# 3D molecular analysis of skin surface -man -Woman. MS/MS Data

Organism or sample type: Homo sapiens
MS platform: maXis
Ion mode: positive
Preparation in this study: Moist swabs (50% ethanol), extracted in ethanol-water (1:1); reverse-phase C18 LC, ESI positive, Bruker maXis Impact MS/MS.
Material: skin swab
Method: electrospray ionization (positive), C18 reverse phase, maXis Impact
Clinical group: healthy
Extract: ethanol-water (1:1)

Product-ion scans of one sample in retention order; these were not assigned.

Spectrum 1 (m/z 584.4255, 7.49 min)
  567.443 | 1000
  581.947 | 754
  577.472 | 664
  135.003 | 555
  335.227 | 509
  354.085 | 482
  582.336 | 482
  573.156 | 473
  565.054 | 464
  581.354 | 464
  395.339 | 418
  133.088 | 409
  265.103 | 382
  304.255 | 373
  502.366 | 373
  221.131 | 364
  286.844 | 345
  329.040 | 318
  331.173 | 318
  443.410 | 318
  315.877 | 309
  346.206 | 309

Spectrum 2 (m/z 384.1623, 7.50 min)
  359.331 | 1000
  331.684 | 747
  176.028 | 648
  352.798 | 634
  272.059 | 620
  315.007 | 592
  116.948 | 564
  297.136 | 535
  324.917 | 535
  342.955 | 507
  277.899 | 493
  369.389 | 493
  159.801 | 479
  368.387 | 465
  261.094 | 423
  277.173 | 423
  382.071 | 352
  232.062 | 183

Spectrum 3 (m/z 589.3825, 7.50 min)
  571.187 | 1000
  555.380 | 984
  485.267 | 935
  411.372 | 919
  439.930 | 919
  275.186 | 887
  511.803 | 838
  227.124 | 806
  463.177 | 725
  527.297 | 725
  539.605 | 709
  265.168 | 693
  345.210 | 693
  113.058 | 677
  184.897 | 677
  400.093 | 677
  335.107 | 661
  349.077 | 645
  355.066 | 645
  294.788 | 629
  316.185 | 629
  422.236 | 629

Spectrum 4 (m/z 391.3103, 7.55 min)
  195.126 | 1000
  107.076 | 411
  285.277 | 387
  196.133 | 372
  214.989 | 364
  125.139 | 356
  179.001 | 356
  323.760 | 356
  389.176 | 356
  197.227 | 341
  111.116 | 318
  220.178 | 318
  286.275 | 318
  348.316 | 302
  174.083 | 279
  155.177 | 263
  257.247 | 263
  245.168 | 248
  142.170 | 232
  331.265 | 217
  329.073 | 209
  329.218 | 209

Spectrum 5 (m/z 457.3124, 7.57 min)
  228.024 | 1000
  423.275 | 810
  254.199 | 759
  343.146 | 759
  235.889 | 741
  175.976 | 724
  327.382 | 690
  283.712 | 638
  284.903 | 638
  304.203 | 621
  455.347 | 621
  349.978 | 603
  348.825 | 586
  447.009 | 569
  455.272 | 552
  290.163 | 517
  412.831 | 517
  414.260 | 517
  325.326 | 483
  298.331 | 465
  369.248 | 448
  454.754 | 241

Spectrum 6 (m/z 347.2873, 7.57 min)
  325.678 | 1000
  345.189 | 930
  305.256 | 912
  210.785 | 754
  167.916 | 597
  133.086 | 544
  151.094 | 544
  345.078 | 544
  190.843 | 474
  285.104 | 438
  289.154 | 298
  265.852 | 246

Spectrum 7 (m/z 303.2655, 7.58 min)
  301.124 | 1000
  171.139 | 406
  107.080 | 366
  178.195 | 366
  245.106 | 333
  235.165 | 301
  301.222 | 260
  231.000 | 211
  229.243 | 163

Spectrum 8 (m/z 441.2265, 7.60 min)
  381.296 | 1000
  409.965 | 831
  171.064 | 815
  95.095 | 738
  222.764 | 708
  158.962 | 677
  294.078 | 677
  151.099 | 646
  439.472 | 646
  382.309 | 600
  397.134 | 585
  362.337 | 538
  373.159 | 538
  350.093 | 492
  423.333 | 492
  359.245 | 446
  417.266 | 431
  161.135 | 415
  439.363 | 369
  399.489 | 323
  384.245 | 308
  389.961 | 262

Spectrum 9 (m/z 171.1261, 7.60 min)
  115.543 | 1000
  87.308 | 569
  161.054 | 523

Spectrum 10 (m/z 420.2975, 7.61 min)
  171.140 | 1000
  123.836 | 352
  375.307 | 352
  172.149 | 297
  403.300 | 273
  339.276 | 260
  133.946 | 242
  405.421 | 236
  230.985 | 230
  254.208 | 200
  344.996 | 200
  418.263 | 182
  351.152 | 170
  337.117 | 151
  380.207 | 61
  353.292 | 55
  211.233 | 36

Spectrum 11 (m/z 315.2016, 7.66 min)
  216.111 | 1000
  309.736 | 875
  273.930 | 781
  313.209 | 672
  171.056 | 656
  135.051 | 641
  76.102 | 609
  279.328 | 563
  309.228 | 547
  313.163 | 375
  132.987 | 281
  312.357 | 266

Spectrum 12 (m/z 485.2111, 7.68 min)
  329.188 | 1000
  142.942 | 826
  144.938 | 826
  130.000 | 762
  314.993 | 746
  332.939 | 746
  216.925 | 731
  404.324 | 731
  195.122 | 714
  452.795 | 698
  483.319 | 667
  401.085 | 651
  427.313 | 651
  469.363 | 651
  443.255 | 635
  173.079 | 619
  283.728 | 619
  483.367 | 619
  101.061 | 603
  210.926 | 603
  353.063 | 587
  481.911 | 587

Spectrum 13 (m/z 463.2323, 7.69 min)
  383.313 | 1000
  384.319 | 367
  385.318 | 259
  265.135 | 241
  306.310 | 229
  369.986 | 229
  460.778 | 229
  283.262 | 223
  211.794 | 187
  461.213 | 169
  395.252 | 163
  307.219 | 157
  256.960 | 139
  380.063 | 139
  380.781 | 102
  378.966 | 36

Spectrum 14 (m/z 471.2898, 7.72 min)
  469.419 | 1000
  277.929 | 626
  408.954 | 566
  303.100 | 554
  469.340 | 554
  378.273 | 530
  469.285 | 530
  309.280 | 470
  270.977 | 446
  235.119 | 434
  451.360 | 422
  468.352 | 422
  351.815 | 409
  468.968 | 385
  372.232 | 349
  373.285 | 349
  425.497 | 301
  469.378 | 289
  453.383 | 132

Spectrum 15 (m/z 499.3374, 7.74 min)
  191.185 | 1000
  497.326 | 814
  462.749 | 746
  496.355 | 746
  497.359 | 729
  119.084 | 678
  175.153 | 661
  226.950 | 661
  408.898 | 661
  396.317 | 627
  463.794 | 627
  479.403 | 627
  418.035 | 593
  329.189 | 576
  461.227 | 559
  497.206 | 542
  359.030 | 525
  439.338 | 525
  431.176 | 441
  469.779 | 305
  381.026 | 237
  458.074 | 220

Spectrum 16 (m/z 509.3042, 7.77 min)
  427.338 | 1000
  507.329 | 459
  428.341 | 355
  328.806 | 221
  455.331 | 195
  485.299 | 186
  428.215 | 173
  288.921 | 169
  427.400 | 165
  438.284 | 165
  468.826 | 165
  506.385 | 165
  123.086 | 160
  489.314 | 156
  430.346 | 151
  456.334 | 151
  507.792 | 147
  488.337 | 143
  507.169 | 139
  145.106 | 134
  468.788 | 125
  230.078 | 113

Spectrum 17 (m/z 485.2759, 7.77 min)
  405.356 | 1000
  177.113 | 611
  406.355 | 446
  134.107 | 376
  191.180 | 357
  353.269 | 357
  482.263 | 357
  426.360 | 350
  175.148 | 312
  423.316 | 312
  311.261 | 306
  299.288 | 299
  133.100 | 293
  247.020 | 287
  470.344 | 287
  109.109 | 274
  195.124 | 274
  420.986 | 268
  449.811 | 268
  478.332 | 268
  287.215 | 261
  425.366 | 261

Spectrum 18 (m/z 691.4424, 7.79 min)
  330.219 | 1000
  377.740 | 1000
  149.098 | 886
  628.417 | 886
  135.056 | 869
  620.371 | 869
  604.034 | 804
  687.687 | 804
  527.312 | 754
  553.427 | 738
  688.919 | 738
  485.373 | 721
  646.411 | 672
  323.312 | 656
  513.417 | 656
  555.306 | 656
  688.423 | 623
  311.012 | 607
  377.214 | 607
  459.280 | 607
  507.402 | 590
  636.207 | 574

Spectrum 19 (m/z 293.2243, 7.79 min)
  160.137 | 1000
  273.217 | 330
  140.113 | 191
  142.124 | 176
  116.053 | 161
  274.230 | 161
  145.932 | 151
  203.954 | 139
  114.095 | 136
  160.081 | 133
  161.136 | 117
  157.044 | 114
  291.218 | 102
  225.842 | 99
  149.893 | 96
  157.169 | 74
  275.133 | 40

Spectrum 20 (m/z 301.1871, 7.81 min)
  258.252 | 1000
  121.108 | 336
  143.111 | 315
  175.040 | 315
  257.244 | 288
  255.043 | 281
  173.158 | 260
  115.079 | 254
  277.280 | 247
  231.863 | 240
  241.243 | 240
  191.190 | 233
  246.232 | 212
  276.267 | 212
  220.208 | 206
  299.106 | 206
  165.169 | 185
  217.098 | 96

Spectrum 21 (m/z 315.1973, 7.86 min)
  271.833 | 1000
  135.139 | 845
  151.951 | 759
  119.939 | 741
  313.234 | 552
  190.799 | 517
  313.371 | 517
  187.006 | 500
  286.049 | 500
  295.198 | 397
  206.840 | 328

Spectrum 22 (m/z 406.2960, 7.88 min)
  173.142 | 1000
  360.319 | 868
  404.280 | 868
  195.125 | 849
  338.024 | 849
  177.115 | 793
  241.128 | 642
  296.245 | 622
  269.874 | 585
  390.846 | 585
  375.770 | 547
  270.974 | 472
  404.204 | 302
  268.966 | 226
  311.665 | 113

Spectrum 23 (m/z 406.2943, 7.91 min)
  195.122 | 1000
  239.143 | 734
  216.146 | 640
  339.304 | 640
  133.086 | 600
  146.073 | 574
  389.329 | 520
  357.234 | 493
  305.370 | 480
  361.334 | 453
  395.819 | 453
  119.088 | 427
  270.980 | 427
  360.323 | 427
  196.124 | 387
  385.233 | 347
  341.233 | 267
  342.105 | 187

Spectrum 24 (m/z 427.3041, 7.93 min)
  425.364 | 1000
  412.386 | 947
  237.220 | 911
  410.360 | 822
  309.270 | 804
  173.134 | 750
  385.174 | 714
  196.950 | 697
  324.333 | 679
  341.288 | 679
  386.221 | 679
  298.328 | 661
  153.106 | 643
  277.903 | 643
  389.195 | 643
  256.960 | 625
  417.726 | 625
  425.277 | 625
  223.013 | 589
  323.233 | 589
  384.194 | 536
  411.127 | 464

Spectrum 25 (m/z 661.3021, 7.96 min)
  659.414 | 1000
  581.466 | 888
  541.400 | 663
  545.362 | 663
  573.416 | 612
  576.321 | 612
  289.252 | 600
  266.086 | 562
  330.882 | 562
  497.384 | 562
  184.038 | 550
  327.141 | 550
  420.231 | 537
  239.093 | 525
  316.960 | 525
  474.826 | 525
  542.406 | 525
  555.479 | 525
  195.061 | 512
  215.135 | 512
  658.391 | 512
  315.004 | 500

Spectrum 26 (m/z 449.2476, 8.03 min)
  381.295 | 1000
  382.299 | 442
  447.300 | 442
  446.786 | 403
  408.268 | 349
  309.985 | 341
  388.282 | 341
  122.998 | 318
  316.231 | 310
  411.200 | 271
  176.893 | 264
  304.228 | 248
  447.110 | 248
  133.088 | 240
  392.264 | 225
  404.101 | 225
  226.965 | 217
  177.055 | 209
  415.355 | 202
  264.925 | 178
  333.965 | 140
  392.130 | 101

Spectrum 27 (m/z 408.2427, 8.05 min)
  388.274 | 1000
  406.207 | 938
  389.270 | 891
  385.784 | 829
  146.100 | 734
  203.179 | 719
  296.897 | 703
  368.259 | 703
  270.986 | 688
  375.222 | 688
  230.106 | 656
  121.103 | 594
  406.327 | 594
  406.263 | 578
  329.265 | 547
  405.354 | 438
  406.159 | 438
  363.008 | 422
  187.025 | 391
  319.741 | 359
  271.971 | 344
  168.799 | 172

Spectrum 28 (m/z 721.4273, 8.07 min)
  711.827 | 1000
  677.451 | 931
  450.987 | 736
  719.517 | 736
  209.035 | 722
  422.036 | 708
  347.218 | 639
  716.853 | 611
  718.010 | 611
  718.500 | 611
  471.930 | 570
  706.560 | 570
  267.116 | 556
  657.366 | 542
  362.936 | 528
  475.994 | 514
  719.632 | 514
  83.013 | 500
  445.967 | 500
  474.952 | 486
  688.340 | 486
  314.994 | 458

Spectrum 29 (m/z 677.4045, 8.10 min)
  135.003 | 1000
  557.602 | 667
  389.239 | 549
  289.926 | 529
  656.769 | 471
  203.105 | 431
  219.058 | 422
  436.915 | 412
  582.203 | 392
  469.901 | 382
  675.462 | 382
  472.942 | 373
  656.076 | 373
  209.113 | 353
  611.231 | 353
  226.950 | 343
  323.155 | 343
  458.940 | 343
  268.967 | 333
  158.021 | 324
  535.349 | 324
  136.845 | 314

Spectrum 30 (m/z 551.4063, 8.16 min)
  328.209 | 1000
  357.336 | 945
  549.377 | 800
  265.167 | 712
  508.424 | 611
  134.088 | 600
  215.082 | 600
  497.402 | 600
  269.286 | 589
  153.168 | 567
  296.331 | 556
  417.254 | 556
  311.310 | 523
  155.185 | 489
  359.320 | 489
  463.392 | 478
  270.974 | 467
  329.203 | 467
  221.145 | 456
  246.966 | 456
  266.167 | 456
  133.086 | 445

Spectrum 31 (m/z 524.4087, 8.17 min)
  507.425 | 1000
  508.427 | 413
  522.591 | 360
  283.176 | 351
  133.088 | 276
  305.186 | 253
  413.907 | 236
  328.961 | 227
  239.150 | 222
  357.335 | 213
  449.342 | 213
  224.016 | 209
  301.208 | 209
  464.406 | 209
  313.315 | 196
  358.344 | 191
  151.050 | 187
  521.806 | 187
  419.383 | 182
  348.390 | 173
  91.104 | 169
  522.634 | 169

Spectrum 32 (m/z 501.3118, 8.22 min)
  499.274 | 1000
  499.364 | 655
  253.166 | 460
  142.938 | 425
  236.834 | 407
  411.184 | 407
  457.321 | 407
  435.311 | 381
  297.089 | 372
  451.932 | 363
  136.821 | 336
  476.402 | 327
  226.941 | 301
  347.144 | 301
  297.202 | 274
  406.878 | 248
  444.367 | 221
  320.852 | 203
  355.228 | 203
  395.142 | 186
  461.257 | 159
  349.030 | 53

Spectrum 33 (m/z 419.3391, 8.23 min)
  195.124 | 1000
  196.124 | 313
  246.042 | 280
  314.306 | 264
  353.311 | 253
  183.213 | 247
  332.947 | 247
  379.327 | 247
  417.441 | 236
  375.357 | 231
  153.168 | 225
  302.045 | 225
  349.019 | 214
  376.391 | 214
  303.225 | 209
  226.959 | 203
  236.932 | 203
  417.261 | 203
  216.067 | 192
  301.205 | 192
  354.303 | 192
  177.110 | 187

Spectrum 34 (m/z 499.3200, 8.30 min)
  226.952 | 1000
  232.130 | 559
  437.776 | 508
  167.082 | 424
  495.979 | 424
  362.933 | 415
  249.151 | 398
  198.826 | 390
  433.154 | 390
  455.072 | 373
  490.763 | 364
  496.336 | 356
  420.370 | 347
  215.059 | 339
  381.310 | 339
  188.102 | 330
  389.164 | 330
  468.318 | 330
  294.939 | 322
  485.347 | 313
  171.001 | 305
  158.962 | 297

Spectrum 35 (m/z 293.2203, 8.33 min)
  160.136 | 1000
  273.217 | 179
  158.964 | 156
  161.136 | 125
  273.117 | 107
  140.106 | 103
  275.219 | 93
  256.769 | 89
  115.965 | 82
  142.124 | 78
  159.093 | 68
  226.953 | 66
  235.144 | 64
  159.188 | 54
  245.143 | 54
  227.106 | 41
  251.134 | 39
  122.099 | 37

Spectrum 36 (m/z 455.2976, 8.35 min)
  361.837 | 1000
  95.089 | 954
  317.978 | 954
  135.000 | 932
  313.308 | 932
  453.241 | 932
  329.969 | 909
  453.431 | 909
  296.900 | 886
  322.797 | 886
  380.118 | 886
  121.121 | 863
  414.256 | 863
  453.176 | 750
  389.180 | 705
  453.354 | 705
  447.728 | 659
  452.956 | 659
  370.235 | 568
  299.064 | 545
  450.786 | 500
  135.060 | 409

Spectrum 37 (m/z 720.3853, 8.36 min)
  686.446 | 1000
  686.949 | 819
  270.974 | 553
  687.454 | 492
  442.903 | 312
  705.062 | 312
  716.506 | 312
  696.029 | 292
  664.428 | 276
  716.926 | 246
  577.898 | 241
  657.783 | 241
  411.042 | 236
  677.258 | 231
  718.526 | 231
  655.382 | 226
  518.964 | 211
  631.392 | 211
  329.239 | 206
  359.158 | 206
  664.926 | 201
  244.978 | 196

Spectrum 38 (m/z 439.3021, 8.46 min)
  437.236 | 1000
  117.882 | 574
  435.232 | 463
  273.061 | 444
  437.185 | 389
  437.326 | 361
  205.092 | 352
  243.942 | 324
  302.207 | 324
  306.944 | 296
  333.122 | 296
  419.228 | 269
  437.397 | 259
  331.167 | 241
  382.302 | 231
  282.155 | 194

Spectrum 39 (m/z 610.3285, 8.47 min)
  576.382 | 1000
  576.889 | 837
  577.389 | 248
  371.163 | 173
  607.423 | 173
  314.998 | 149
  529.420 | 139
  284.275 | 136
  596.599 | 133
  555.372 | 128
  270.984 | 125
  239.143 | 123
  606.904 | 123
  483.753 | 120
  226.955 | 117
  551.341 | 117
  577.879 | 117
  243.123 | 112
  296.912 | 112
  530.405 | 112
  554.387 | 109
  446.130 | 107

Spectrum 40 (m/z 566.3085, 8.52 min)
  532.857 | 1000
  532.359 | 853
  533.363 | 582
  430.910 | 378
  135.003 | 282
  315.223 | 282
  432.930 | 271
  528.825 | 271
  564.421 | 254
  563.404 | 237
  252.868 | 226
  272.986 | 226
  359.045 | 226
  362.916 | 220
  532.961 | 220
  414.276 | 209
  254.926 | 203
  319.926 | 203
  226.954 | 192
  158.966 | 181
  449.933 | 181
  498.889 | 181

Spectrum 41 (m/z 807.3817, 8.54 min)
  324.792 | 1000
  708.518 | 950
  688.496 | 934
  76.967 | 867
  244.982 | 867
  805.519 | 850
  268.031 | 833
  309.953 | 833
  803.562 | 833
  804.323 | 800
  184.900 | 783
  309.985 | 767
  766.085 | 750
  523.344 | 734
  645.446 | 717
  557.996 | 700
  763.559 | 700
  195.053 | 667
  220.846 | 667
  492.917 | 667
  426.085 | 650
  474.948 | 650

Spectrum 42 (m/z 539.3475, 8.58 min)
  437.318 | 1000
  271.082 | 912
  417.246 | 895
  350.660 | 877
  480.493 | 825
  507.299 | 825
  536.200 | 790
  265.969 | 772
  370.177 | 720
  236.996 | 702
  401.943 | 702
  536.610 | 684
  537.627 | 684
  337.063 | 649
  393.328 | 649
  503.300 | 649
  268.970 | 631
  490.600 | 631
  517.601 | 631
  537.233 | 614
  86.094 | 597
  135.007 | 597

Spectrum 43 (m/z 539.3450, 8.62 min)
  537.371 | 1000
  439.888 | 823
  227.115 | 785
  270.979 | 760
  537.400 | 709
  537.623 | 671
  271.075 | 658
  425.796 | 658
  458.960 | 658
  506.308 | 608
  507.293 | 582
  200.952 | 570
  225.110 | 544
  226.953 | 519
  451.373 | 506
  537.287 | 494
  336.922 | 468
  264.931 | 443
  286.062 | 443
  250.213 | 430
  187.060 | 418
  467.203 | 405

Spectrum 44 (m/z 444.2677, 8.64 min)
  441.351 | 1000
  270.977 | 826
  437.234 | 782
  409.772 | 710
  217.106 | 696
  442.342 | 696
  173.084 | 667
  209.118 | 637
  441.268 | 623
  267.164 | 608
  441.320 | 594
  226.954 | 579
  424.229 | 565
  442.312 | 565
  259.072 | 536
  273.067 | 522
  255.933 | 507
  325.114 | 493
  135.003 | 449
  341.008 | 449
  436.660 | 405
  309.984 | 362

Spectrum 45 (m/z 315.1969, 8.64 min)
  313.209 | 1000
  98.059 | 753
  138.851 | 688
  277.216 | 610
  240.199 | 597
  184.892 | 558
  285.807 | 532
  231.205 | 454
  271.157 | 441
  242.121 | 429
  291.058 | 429
  313.367 | 273
  311.247 | 117

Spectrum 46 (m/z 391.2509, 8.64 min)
  149.026 | 1000
  167.036 | 463
  279.151 | 302
  389.179 | 302
  389.254 | 210
  250.081 | 195
  331.188 | 173
  233.124 | 169
  96.083 | 162
  238.115 | 154
  168.037 | 143
  255.987 | 143
  389.089 | 140
  261.145 | 136
  121.028 | 129
  263.314 | 125
  337.252 | 121
  151.030 | 114
  271.131 | 107
  149.085 | 81
  150.959 | 40
  150.979 | 40

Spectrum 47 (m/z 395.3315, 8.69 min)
  393.208 | 1000
  311.735 | 289
  392.918 | 250
  147.124 | 230
  312.980 | 201
  107.969 | 196
  388.340 | 196
  393.143 | 191
  393.308 | 186
  259.063 | 181
  328.922 | 172
  187.150 | 157
  158.962 | 147
  270.977 | 147
  329.232 | 147
  243.942 | 142
  249.261 | 127
  393.384 | 39

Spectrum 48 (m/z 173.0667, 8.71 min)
  104.971 | 1000
  103.888 | 902
  120.983 | 843
  139.991 | 843
  107.992 | 628
  171.061 | 510

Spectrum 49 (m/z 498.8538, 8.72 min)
  226.952 | 1000
  364.165 | 290
  158.972 | 273
  343.143 | 267
  184.884 | 239
  497.232 | 239
  252.874 | 233
  315.011 | 227
  201.026 | 222
  165.939 | 216
  227.961 | 205
  228.954 | 205
  296.975 | 205
  420.149 | 205
  496.289 | 199
  494.260 | 188
  299.047 | 165
  495.265 | 165
  395.170 | 142
  447.855 | 142
  315.096 | 131
  381.310 | 131

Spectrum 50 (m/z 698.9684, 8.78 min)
  315.014 | 1000
  695.566 | 867
  226.953 | 856
  696.638 | 689
  679.906 | 667
  607.717 | 656
  160.030 | 634
  158.970 | 622
  270.993 | 622
  316.234 | 578
  354.017 | 567
  695.903 | 567
  215.193 | 556
  293.160 | 556
  696.055 | 556
  696.491 | 556
  419.240 | 533
  562.994 | 533
  195.108 | 522
  275.926 | 522
  463.275 | 522
  696.912 | 511

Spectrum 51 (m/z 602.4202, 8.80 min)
  599.438 | 1000
  600.447 | 801
  598.437 | 508
  126.978 | 439
  167.929 | 416
  127.034 | 400
  549.198 | 392
  304.974 | 385
  369.967 | 377
  415.285 | 377
  396.912 | 362
  308.955 | 354
  334.102 | 346
  533.930 | 346
  581.323 | 346
  487.119 | 339
  467.934 | 323
  453.385 | 315
  470.020 | 315
  535.964 | 315
  522.765 | 300
  566.886 | 300

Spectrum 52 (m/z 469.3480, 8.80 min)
  467.257 | 1000
  180.088 | 900
  467.342 | 833
  466.364 | 683
  409.345 | 666
  466.309 | 666
  216.058 | 650
  266.891 | 600
  272.279 | 600
  296.899 | 583
  300.073 | 583
  467.532 | 550
  403.196 | 516
  187.226 | 500
  286.029 | 483
  112.914 | 433
  265.961 | 417
  156.984 | 383
  463.991 | 383
  310.966 | 317
  288.924 | 250
  360.060 | 100

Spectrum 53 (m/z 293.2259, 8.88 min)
  160.134 | 1000
  161.140 | 371
  158.966 | 168
  131.931 | 121
  140.109 | 114
  141.107 | 107
  125.906 | 105
  206.219 | 103
  270.325 | 103
  102.094 | 98
  289.821 | 92
  183.156 | 89
  258.116 | 85
  268.050 | 85
  291.269 | 81
  273.220 | 69
  225.134 | 34
  226.947 | 29

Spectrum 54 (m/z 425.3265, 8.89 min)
  340.281 | 1000
  358.091 | 839
  226.962 | 822
  385.171 | 822
  336.197 | 806
  231.941 | 774
  355.044 | 726
  394.129 | 726
  305.871 | 694
  175.000 | 645
  332.827 | 645
  376.892 | 645
  423.316 | 645
  196.233 | 629
  213.163 | 613
  358.144 | 548
  281.330 | 532
  156.812 | 500
  292.915 | 468
  227.055 | 435
  121.853 | 403
  223.135 | 403

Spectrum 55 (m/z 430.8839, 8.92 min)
  226.954 | 1000
  429.323 | 395
  158.967 | 317
  429.215 | 284
  282.054 | 259
  249.147 | 239
  361.091 | 202
  139.991 | 198
  252.877 | 198
  428.305 | 193
  294.936 | 189
  197.011 | 181
  362.939 | 173
  429.374 | 152
  144.832 | 144
  415.260 | 140
  274.727 | 128
  371.058 | 128
  429.116 | 128
  428.358 | 123
  311.296 | 111
  429.277 | 103

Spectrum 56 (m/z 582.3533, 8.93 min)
  580.349 | 1000
  579.419 | 744
  372.908 | 596
  547.487 | 553
  380.987 | 543
  551.321 | 511
  579.363 | 511
  162.951 | 500
  135.004 | 489
  580.402 | 479
  580.456 | 479
  445.965 | 468
  445.906 | 458
  422.456 | 447
  292.251 | 425
  430.911 | 425
  549.276 | 425
  270.986 | 415
  447.904 | 415
  515.989 | 415
  192.974 | 394
  264.879 | 394

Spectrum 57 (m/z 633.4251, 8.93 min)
  430.912 | 1000
  226.950 | 922
  362.924 | 586
  620.790 | 535
  631.431 | 535
  226.988 | 526
  158.970 | 491
  84.059 | 465
  176.969 | 422
  320.969 | 405
  624.644 | 371
  290.922 | 362
  591.471 | 362
  135.005 | 345
  287.154 | 345
  569.314 | 328
  631.306 | 328
  285.985 | 319
  577.888 | 319
  432.880 | 310
  159.965 | 302
  533.360 | 293

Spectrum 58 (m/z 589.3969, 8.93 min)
  587.421 | 1000
  317.148 | 706
  135.005 | 608
  315.007 | 579
  453.015 | 520
  270.981 | 490
  451.225 | 471
  555.384 | 471
  162.045 | 461
  383.227 | 451
  283.272 | 422
  287.154 | 422
  586.468 | 402
  315.997 | 382
  425.328 | 382
  528.911 | 382
  173.079 | 333
  476.896 | 333
  118.975 | 323
  174.138 | 323
  285.114 | 304
  521.378 | 304

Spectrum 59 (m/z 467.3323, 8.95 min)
  265.975 | 1000
  275.298 | 967
  315.198 | 935
  252.279 | 918
  465.827 | 918
  246.935 | 672
  465.265 | 672
  226.956 | 639
  464.184 | 639
  107.009 | 623
  464.278 | 623
  415.349 | 590
  403.180 | 574
  243.942 | 558
  243.973 | 541
  465.168 | 524
  329.232 | 508
  448.840 | 492
  449.257 | 459
  464.390 | 410
  465.531 | 394
  401.069 | 377

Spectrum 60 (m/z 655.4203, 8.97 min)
  135.008 | 1000
  509.421 | 846
  451.372 | 835
  250.229 | 637
  651.038 | 582
  652.414 | 549
  270.973 | 517
  337.962 | 494
  467.372 | 494
  226.953 | 472
  268.963 | 472
  288.177 | 472
  448.920 | 472
  528.431 | 472
  201.076 | 461
  452.371 | 461
  583.436 | 461
  632.072 | 461
  651.511 | 461
  146.911 | 450
  283.262 | 450
  184.914 | 439

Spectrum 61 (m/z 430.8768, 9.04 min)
  226.954 | 1000
  362.927 | 505
  429.315 | 271
  399.715 | 203
  123.091 | 192
  158.028 | 189
  163.946 | 189
  344.176 | 179
  311.292 | 175
  158.968 | 172
  118.115 | 161
  294.952 | 151
  296.104 | 151
  429.240 | 141
  296.074 | 137
  151.118 | 134
  429.347 | 134
  294.939 | 131
  277.929 | 124
  346.380 | 124
  230.879 | 117
  290.790 | 117

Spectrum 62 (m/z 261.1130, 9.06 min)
  259.083 | 1000
  259.114 | 1000
  227.144 | 737
  176.943 | 719
  221.186 | 702
  104.094 | 667
  115.090 | 667
  177.102 | 561
  118.990 | 333

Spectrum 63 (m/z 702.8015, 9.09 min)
  699.530 | 1000
  699.026 | 462
  430.908 | 450
  566.902 | 378
  698.518 | 351
  509.419 | 251
  498.893 | 235
  135.007 | 227
  362.928 | 223
  701.041 | 223
  683.548 | 219
  354.339 | 207
  151.995 | 199
  700.014 | 191
  684.544 | 187
  150.981 | 183
  598.962 | 183
  699.745 | 183
  267.050 | 179
  146.928 | 175
  152.978 | 175
  262.946 | 175
